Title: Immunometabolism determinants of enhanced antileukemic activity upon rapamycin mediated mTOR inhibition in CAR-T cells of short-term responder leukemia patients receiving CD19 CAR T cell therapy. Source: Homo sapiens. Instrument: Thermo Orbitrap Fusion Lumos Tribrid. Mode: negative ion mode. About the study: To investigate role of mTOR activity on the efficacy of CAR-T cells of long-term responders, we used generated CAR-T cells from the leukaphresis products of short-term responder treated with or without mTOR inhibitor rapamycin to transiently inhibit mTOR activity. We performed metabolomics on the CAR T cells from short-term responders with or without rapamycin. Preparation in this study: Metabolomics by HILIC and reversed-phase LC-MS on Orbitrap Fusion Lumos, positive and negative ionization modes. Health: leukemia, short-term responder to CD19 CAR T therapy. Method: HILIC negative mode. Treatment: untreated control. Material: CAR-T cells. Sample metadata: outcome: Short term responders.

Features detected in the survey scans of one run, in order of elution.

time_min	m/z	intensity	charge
11.95	130.0510	4.3e4	-
11.95	253.0864	3.1e5	1
11.97	116.9286	4.3e5	-
11.98	188.0565	7.7e4	-
11.98	311.1097	7.3e4	-
11.98	141.0234	6.8e4	-
11.99	94.9806	2.3e5	-
11.99	258.0707	1.1e5	-
11.99	299.0974	6.5e4	-
12.00	213.0493	4.7e5	-
12.01	285.0817	2.5e5	1
12.01	114.0197	2.3e5	-
12.01	295.0524	9.1e4	-
12.01	280.1038	6.0e4	-
12.02	209.9341	1.6e5	-
12.02	189.0048	1.0e5	-
12.02	251.0051	7.7e4	-
12.02	272.0072	7.0e4	-
12.02	132.9531	5.0e4	-
12.02	289.9084	4.9e4	-
12.03	113.0356	4.1e5	1
12.03	296.0517	5.1e5	1
12.03	305.0116	2.5e5	1
12.03	368.0842	1.8e5	1
12.03	451.0870	8.2e4	-
12.03	182.0223	7.9e4	-
12.03	382.9889	7.1e4	-
12.03	95.0251	6.5e4	-
12.04	388.0142	1.2e5	1
12.04	378.0552	1.1e5	-
12.04	334.0077	7.4e4	-
12.04	465.9914	5.0e4	-
12.04	140.0118	4.6e4	-
12.05	195.0509	1.4e5	-
12.05	200.0329	8.3e4	-
12.06	167.9972	4.9e4	-
12.07	216.0237	5.7e4	-
12.08	115.0401	2.0e5	1
12.08	198.9904	8.9e4	-
12.09	174.9540	4.5e5	-
12.09	156.9975	2.7e5	-
12.09	292.9459	2.6e5	-
12.09	174.0884	7.5e4	-
12.09	294.8883	6.9e4	-
12.10	293.8911	9.9e4	-
12.10	286.9508	5.0e4	-
12.10	294.9422	4.4e4	-
12.11	237.9496	8.1e4	-
12.11	312.8988	7.1e4	-
12.11	262.9896	4.6e4	-
12.12	96.9763	4.7e5	-
12.12	236.9713	2.4e5	-
12.12	484.1545	1.1e5	-
12.12	176.9495	1.0e5	-
12.12	257.9607	7.2e4	-
12.12	158.9932	6.3e4	-
12.12	414.8874	5.0e4	-
12.12	239.9451	4.6e4	-
12.12	292.8915	4.7e5	-
12.12	310.9022	3.9e5	-
12.12	234.9211	3.4e5	-
12.12	288.9689	1.5e5	-
12.12	299.0062	1.2e5	-
12.12	197.0067	9.1e4	-
12.12	506.1365	5.1e4	-
12.12	288.9466	4.6e4	-
12.12	71.0138	4.5e4	-
12.12	269.0392	4.5e4	-
12.13	115.0037	4.7e5	1
12.13	233.9243	2.9e5	-
12.13	94.9806	2.4e5	-
12.13	374.8947	1.2e5	1
12.13	311.9017	7.7e4	-
12.13	316.9802	6.8e4	-
12.13	213.0170	6.3e4	-
12.13	293.9457	4.7e4	-
12.14	288.9088	3.6e5	-
12.14	287.9116	1.2e5	-
12.14	268.9014	1.1e5	-
12.14	364.8894	1.1e5	-
12.14	211.9309	7.0e4	-
12.14	346.8789	7.0e4	-
12.14	290.9051	5.1e4	-
12.14	366.8862	4.6e4	-
12.14	270.8982	4.6e4	-
12.15	370.8689	1.6e5	1
12.15	290.9423	4.8e4	-
12.16	154.9474	5.4e5	-
12.16	173.9575	3.1e5	-
12.16	313.9311	1.3e5	-
12.16	246.9583	4.5e4	-
12.18	232.9788	4.3e5	-
12.18	121.0295	2.1e5	-
12.18	136.9913	5.1e4	-
12.18	141.0105	4.7e4	-
12.18	160.0252	4.7e4	-
12.18	214.9685	4.5e4	-
12.19	235.9536	2.3e5	-
12.19	194.9059	1.7e5	-
12.19	203.0310	7.4e4	-
12.19	116.0354	5.7e4	-
12.20	147.0299	4.5e5	1
12.20	101.0245	4.2e5	1
12.21	510.0619	2.0e5	1
12.21	532.0440	1.0e5	1
12.21	116.9286	5.2e5	-
12.21	450.0409	2.2e5	1
12.21	173.0042	1.2e5	-
12.21	444.0324	8.4e4	-
12.21	693.1197	7.3e4	-
12.21	715.1015	6.5e4	-
12.21	130.9573	6.3e4	-
12.21	87.0452	6.0e4	-
12.21	404.0146	5.9e4	-
12.21	220.9709	5.0e4	-
12.21	141.0115	5.0e4	-
12.21	189.0405	4.3e4	-
12.22	171.0065	4.2e5	-
12.22	368.0377	2.2e5	1
12.22	466.0146	1.6e5	1
12.22	424.0334	1.6e5	1
12.22	356.0412	8.2e4	-
12.23	76.9700	6.1e4	-
12.23	243.0622	5.9e4	-
12.23	253.0095	5.7e4	-
12.25	98.9720	4.3e5	-
12.26	118.0227	6.2e4	-
12.26	203.0562	4.4e4	-
12.27	293.1760	3.2e5	-
12.27	325.1844	1.4e5	-
12.27	156.0013	5.4e4	-
12.28	101.0245	4.4e5	-
12.28	166.9838	1.1e5	-
12.28	165.0406	8.3e4	-
12.28	306.9606	5.4e4	-
12.29	116.9286	5.3e5	-
12.29	98.9720	4.8e5	-
12.29	96.9763	4.6e5	-
12.29	94.9807	2.9e5	-
12.29	132.8679	1.8e5	-
12.29	134.8653	1.3e5	-
12.29	175.0612	7.2e4	-
12.29	173.0455	7.0e4	-
12.29	127.0765	6.1e4	-
12.29	478.9832	4.7e4	-
12.29	131.0351	2.8e5	-
12.29	201.0255	1.2e5	-
12.29	134.0473	8.0e4	-
12.29	221.1547	6.4e4	-
12.29	136.8629	5.3e4	-
12.29	231.0875	5.2e4	-
12.29	152.0024	4.7e4	-
12.29	175.0249	4.6e4	-
12.29	88.0405	4.4e4	-
12.30	345.0106	5.2e5	1
12.30	175.0360	3.6e5	-
12.30	132.0303	2.8e5	-
12.30	427.0135	2.6e5	-
12.30	311.1688	1.4e5	1
12.30	401.0059	1.2e5	-
12.30	263.9399	9.7e4	-
12.30	260.9755	7.4e4	-
12.30	236.1054	7.1e4	-
12.30	294.1793	6.3e4	-
12.30	309.1710	6.2e4	-
12.30	302.0047	5.3e4	-
12.31	405.0317	1.8e5	1
12.31	440.1325	6.4e4	-
12.31	99.0088	6.4e4	-
12.31	273.8911	6.1e4	-
12.31	464.9694	5.2e4	-
12.32	233.9787	5.9e4	-
12.32	297.1530	5.4e4	-
12.33	193.0354	1.1e5	-
12.33	159.0663	6.8e4	-
12.33	295.0048	6.0e4	-
12.33	231.9786	4.5e4	-
12.33	323.0461	4.5e4	-
12.34	154.9474	5.3e5	-
12.34	75.0088	3.6e5	-
12.34	129.0558	1.7e5	-
12.34	265.0975	1.5e5	-
12.34	221.0714	1.5e5	-
12.34	253.0500	9.9e4	-
12.34	338.8986	4.3e4	-
12.35	115.0401	2.3e5	-
12.35	206.0730	1.8e5	-
12.35	117.9287	7.1e4	-
12.35	155.9470	6.4e4	-
12.35	268.9421	5.6e4	-
12.35	213.0017	4.5e4	-
12.36	171.0663	3.1e5	-
12.36	114.0276	6.3e4	-
12.36	339.2000	6.0e4	-
12.36	369.0218	5.4e4	-
12.36	267.0723	5.2e4	-
12.37	315.0811	5.2e5	-
12.37	168.0279	4.8e5	-
12.37	94.9808	4.6e5	-
12.37	287.9866	4.0e5	-
